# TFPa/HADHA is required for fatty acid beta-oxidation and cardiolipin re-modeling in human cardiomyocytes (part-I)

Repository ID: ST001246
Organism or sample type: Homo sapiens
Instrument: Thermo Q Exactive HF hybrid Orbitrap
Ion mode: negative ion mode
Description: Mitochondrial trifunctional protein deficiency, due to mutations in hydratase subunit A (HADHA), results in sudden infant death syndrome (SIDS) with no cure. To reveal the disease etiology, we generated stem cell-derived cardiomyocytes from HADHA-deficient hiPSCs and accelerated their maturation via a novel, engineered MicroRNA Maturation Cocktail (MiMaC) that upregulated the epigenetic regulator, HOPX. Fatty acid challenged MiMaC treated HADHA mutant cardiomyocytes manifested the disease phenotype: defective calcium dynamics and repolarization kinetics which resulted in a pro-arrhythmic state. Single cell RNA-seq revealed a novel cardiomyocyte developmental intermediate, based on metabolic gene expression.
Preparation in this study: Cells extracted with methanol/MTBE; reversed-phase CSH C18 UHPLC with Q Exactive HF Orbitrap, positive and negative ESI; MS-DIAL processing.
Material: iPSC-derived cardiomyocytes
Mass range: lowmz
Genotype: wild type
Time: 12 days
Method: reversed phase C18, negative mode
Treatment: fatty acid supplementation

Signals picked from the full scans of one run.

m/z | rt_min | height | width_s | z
459.3269 | 3.65 | 6.3e5 | 3 | 1
450.3150 | 3.65 | 5.2e5 | 6 | -
135.8936 | 3.65 | 3.2e5 | 2 | -
159.0666 | 3.65 | 2.3e5 | 52 | -
505.3327 | 3.65 | 1.5e5 | 2 | -
298.1299 | 3.65 | 1.3e5 | 6 | -
137.8907 | 3.65 | 1.3e5 | 3 | -
465.3264 | 3.65 | 1.2e5 | 4 | -
313.0785 | 3.66 | 9.0e5 | 2 | 1
239.0593 | 3.66 | 6.7e5 | 2 | -
729.1789 | 3.66 | 3.7e5 | 2 | -
192.3758 | 3.66 | 3.5e5 | 3 | -
730.1799 | 3.66 | 2.9e5 | 2 | -
731.1783 | 3.66 | 2.6e5 | 2 | -
493.3584 | 3.66 | 2.4e5 | 5 | -
302.0886 | 3.66 | 2.3e5 | 5 | -
166.0395 | 3.66 | 2.2e5 | 2 | -
223.0279 | 3.66 | 2.0e5 | 2 | -
192.3813 | 3.66 | 1.9e5 | 3 | -
192.6266 | 3.66 | 1.6e5 | 3 | -
149.0085 | 3.66 | 1.6e5 | 2 | -
854.4802 | 3.66 | 1.8e5 | 4 | -
791.4855 | 3.66 | 1.3e5 | 3 | -
167.0366 | 3.66 | 1.2e5 | 2 | -
851.5067 | 3.67 | 9.8e5 | 4 | 1
837.4907 | 3.67 | 3.3e5 | 3 | 1
357.3012 | 3.67 | 2.1e5 | 2 | -
919.4941 | 3.67 | 1.7e5 | 2 | -
640.4352 | 3.67 | 1.6e5 | 2 | -
933.5099 | 3.67 | 1.5e5 | 3 | -
451.3100 | 3.67 | 1.3e5 | 4 | -
827.4622 | 3.68 | 3.4e5 | 4 | 1
459.3478 | 3.68 | 2.8e5 | 2 | 1
132.8990 | 3.68 | 1.5e5 | 2 | -
212.0967 | 3.68 | 1.4e5 | 4 | -
269.2123 | 3.68 | 1.2e5 | 5 | -
101.9325 | 3.69 | 7.3e5 | 25 | -
212.1341 | 3.69 | 5.2e5 | 3 | -
855.5051 | 3.69 | 2.6e5 | 3 | 1
212.0522 | 3.69 | 1.2e5 | 4 | -
102.9307 | 3.69 | 2.5e5 | 28 | -
243.9530 | 3.70 | 2.6e5 | 7 | -
119.9458 | 3.70 | 2.2e5 | 7 | -
215.8970 | 3.70 | 1.4e5 | 12 | -
159.9746 | 3.71 | 9.7e5 | 65 | -
1167.7023 | 3.71 | 4.8e5 | 3 | 1
130.0399 | 3.71 | 4.0e5 | 78 | -
508.3497 | 3.71 | 1.7e5 | 13 | -
202.9868 | 3.71 | 1.4e5 | 14 | -
211.2276 | 3.72 | 1.9e5 | 3 | -
843.5191 | 3.73 | 5.2e5 | 3 | 1
744.4917 | 3.73 | 1.7e5 | 2 | -
116.9713 | 3.73 | 1.4e5 | 7 | -
945.3371 | 3.74 | 5.2e5 | 2 | 1
935.3087 | 3.74 | 3.2e5 | 2 | 1
881.5201 | 3.75 | 9.9e5 | 3 | 1
962.3249 | 3.75 | 4.1e5 | 3 | 1
1059.3149 | 3.75 | 3.5e5 | 3 | 1
145.0508 | 3.75 | 1.6e5 | 44 | -
831.5042 | 3.76 | 1.9e5 | 4 | -
853.4775 | 3.77 | 1.6e5 | 3 | -
117.9274 | 3.77 | 1.6e5 | 12 | -
772.3779 | 3.77 | 1.4e5 | 5 | 1
877.5221 | 3.78 | 3.1e5 | 3 | 1
122.0347 | 3.78 | 1.9e5 | 7 | -
220.0197 | 3.78 | 1.4e5 | 13 | -
304.2474 | 3.78 | 1.3e5 | 4 | -
106.0398 | 3.78 | 5.1e5 | 75 | -
716.4321 | 3.78 | 3.6e5 | 3 | 1
425.3063 | 3.78 | 2.7e5 | 3 | 1
619.4440 | 3.78 | 1.3e5 | 2 | -
128.0341 | 3.78 | 1.2e5 | 8 | -
857.5199 | 3.79 | 4.9e5 | 3 | 1
719.4878 | 3.79 | 2.8e5 | 4 | 1
675.3912 | 3.79 | 1.3e5 | 4 | -
211.2288 | 3.80 | 1.4e5 | 1 | -
212.9267 | 3.81 | 1.6e5 | 4 | -
146.0236 | 3.82 | 1.2e5 | 11 | -
777.5778 | 3.84 | 1.6e5 | 3 | 1
212.0206 | 3.84 | 6.3e5 | 5 | -
363.3269 | 3.84 | 3.4e5 | 2 | 1
831.5042 | 3.84 | 1.2e5 | 2 | -
146.9649 | 3.85 | 8.4e5 | 12 | -
907.5352 | 3.86 | 1.4e5 | 2 | -
212.0144 | 3.87 | 4.1e5 | 4 | -
803.4619 | 3.87 | 1.8e5 | 3 | 1
525.3796 | 3.88 | 6.0e5 | 3 | 1
539.3956 | 3.88 | 4.2e5 | 3 | 1
827.5075 | 3.88 | 3.7e5 | 3 | 1
160.9729 | 3.88 | 2.8e5 | 64 | -
813.4910 | 3.88 | 1.4e5 | 3 | -
212.0485 | 3.88 | 1.2e5 | 7 | -
212.0178 | 3.88 | 7.8e5 | 15 | -
212.1271 | 3.88 | 3.4e5 | 6 | -
895.4458 | 3.89 | 2.3e5 | 2 | 1
845.4302 | 3.89 | 1.9e5 | 3 | -
863.5057 | 3.89 | 1.6e5 | 4 | 1
880.4961 | 3.89 | 1.4e5 | 4 | -
903.5386 | 3.89 | 1.4e5 | 3 | 1
877.5221 | 3.90 | 5.1e5 | 3 | 1
118.0398 | 3.90 | 4.8e5 | 13 | -
212.0556 | 3.90 | 2.3e5 | 16 | -
853.4789 | 3.90 | 1.7e5 | 4 | 1
198.8797 | 3.90 | 1.5e5 | 3 | -
116.0242 | 3.90 | 2.6e5 | 64 | -
437.3999 | 3.93 | 4.3e5 | 5 | 1
694.5038 | 3.93 | 3.3e5 | 3 | 1
461.3635 | 3.93 | 1.6e5 | 3 | -
208.3528 | 3.93 | 1.4e5 | 13 | -
853.5221 | 3.94 | 8.0e5 | 4 | 1
442.3982 | 3.94 | 3.6e5 | 3 | 1
830.4812 | 3.94 | 1.8e5 | 5 | -
935.5260 | 3.94 | 1.5e5 | 2 | -
117.0446 | 3.94 | 1.3e5 | 8 | -
212.0899 | 3.94 | 4.1e5 | 94 | -
192.8852 | 3.94 | 2.7e5 | 3 | -
193.1305 | 3.94 | 2.1e5 | 3 | -
148.0505 | 3.94 | 1.7e5 | 78 | -
771.9197 | 3.94 | 1.3e5 | 2 | -
793.5000 | 3.94 | 1.3e5 | 3 | -
193.1359 | 3.94 | 1.2e5 | 3 | -
192.8796 | 3.95 | 4.9e5 | 4 | -
537.3798 | 3.95 | 4.2e5 | 3 | 1
839.5061 | 3.95 | 3.9e5 | 4 | 1
523.3640 | 3.95 | 3.6e5 | 2 | 1
136.0505 | 3.95 | 1.3e5 | 16 | -
123.0552 | 3.96 | 1.4e5 | 5 | -
198.0587 | 3.96 | 1.9e5 | 12 | -
829.4783 | 3.97 | 2.5e5 | 4 | -
856.4952 | 3.97 | 1.6e5 | 4 | -
212.0152 | 3.98 | 5.7e5 | 4 | -
807.5042 | 3.98 | 5.5e5 | 5 | 1
369.2409 | 3.98 | 2.2e5 | 3 | -
135.8936 | 3.98 | 2.0e5 | 5 | -
907.5351 | 3.98 | 1.5e5 | 1 | 1
368.2466 | 3.98 | 1.2e5 | 3 | -
590.4198 | 3.99 | 4.4e5 | 3 | 1
459.3269 | 3.99 | 2.6e5 | 2 | 1
939.5229 | 4.01 | 8.2e5 | 4 | 1
957.4449 | 4.01 | 7.3e5 | 3 | 1
214.3798 | 4.01 | 3.4e5 | 3 | -
925.5074 | 4.01 | 3.1e5 | 4 | 1
214.3863 | 4.01 | 1.9e5 | 3 | -
214.6307 | 4.01 | 1.9e5 | 3 | -
359.1541 | 4.01 | 1.6e5 | 2 | -
208.3503 | 4.01 | 1.4e5 | 10 | -
465.3254 | 4.01 | 1.3e5 | 5 | -
847.5503 | 4.02 | 3.5e5 | 3 | 1
871.5499 | 4.02 | 1.8e5 | 3 | -
345.1371 | 4.02 | 1.5e5 | 8 | -
915.4782 | 4.02 | 1.4e5 | 4 | 1
339.1998 | 4.02 | 1.4e5 | 8 | -
451.3103 | 4.02 | 1.3e5 | 10 | -
212.9272 | 4.03 | 1.9e5 | 7 | -
171.0666 | 4.03 | 1.2e5 | 5 | -
212.0933 | 4.04 | 2.8e5 | 18 | -
215.8995 | 4.04 | 1.4e5 | 9 | -
212.0489 | 4.04 | 1.4e5 | 7 | -
212.0147 | 4.05 | 5.4e5 | 4 | -
592.4351 | 4.05 | 3.2e5 | 3 | 1
311.2955 | 4.05 | 1.5e5 | 2 | -
952.5263 | 4.05 | 1.4e5 | 4 | -
915.5234 | 4.05 | 1.3e5 | 4 | -
942.4960 | 4.05 | 1.2e5 | 5 | -
983.4608 | 4.06 | 9.9e5 | 3 | -
782.4988 | 4.06 | 4.0e5 | 5 | 1
733.5511 | 4.06 | 3.9e5 | 3 | 1
507.3754 | 4.06 | 2.9e5 | 16 | -
985.4654 | 4.06 | 2.7e5 | 3 | -
933.4453 | 4.06 | 1.9e5 | 2 | 1
221.1345 | 4.06 | 1.6e5 | 3 | -
770.5348 | 4.06 | 1.5e5 | 2 | -
967.5452 | 4.06 | 1.4e5 | 3 | -
253.2169 | 4.06 | 1.2e5 | 5 | -
220.8836 | 4.06 | 3.3e5 | 3 | -
220.8905 | 4.06 | 1.8e5 | 3 | -
420.3229 | 4.06 | 1.4e5 | 7 | -
434.3381 | 4.06 | 1.2e5 | 7 | -
951.5221 | 4.07 | 3.1e5 | 4 | -
240.0585 | 4.07 | 2.9e5 | 2 | -
468.4058 | 4.07 | 2.0e5 | 2 | -
965.5381 | 4.08 | 7.8e5 | 5 | 1
223.0278 | 4.08 | 7.1e5 | 2 | -
984.4636 | 4.08 | 6.4e5 | 3 | -
897.4599 | 4.08 | 6.1e5 | 3 | 1
313.0784 | 4.08 | 6.0e5 | 2 | -
803.1974 | 4.08 | 5.4e5 | 2 | 1
122.9683 | 4.08 | 3.1e5 | 6 | -
241.0561 | 4.08 | 2.5e5 | 2 | -
921.4606 | 4.08 | 2.1e5 | 3 | 1
166.0397 | 4.08 | 1.8e5 | 4 | -
482.4218 | 4.08 | 1.8e5 | 2 | -
345.3161 | 4.08 | 1.6e5 | 5 | -
658.4006 | 4.08 | 1.4e5 | 6 | -
279.2328 | 4.08 | 1.4e5 | 3 | -
149.0085 | 4.08 | 1.2e5 | 1 | -
941.4940 | 4.09 | 1.6e5 | 5 | -
136.8905 | 4.10 | 5.6e5 | 3 | -
158.9381 | 4.10 | 2.1e5 | 10 | -
135.8936 | 4.10 | 1.8e5 | 3 | -
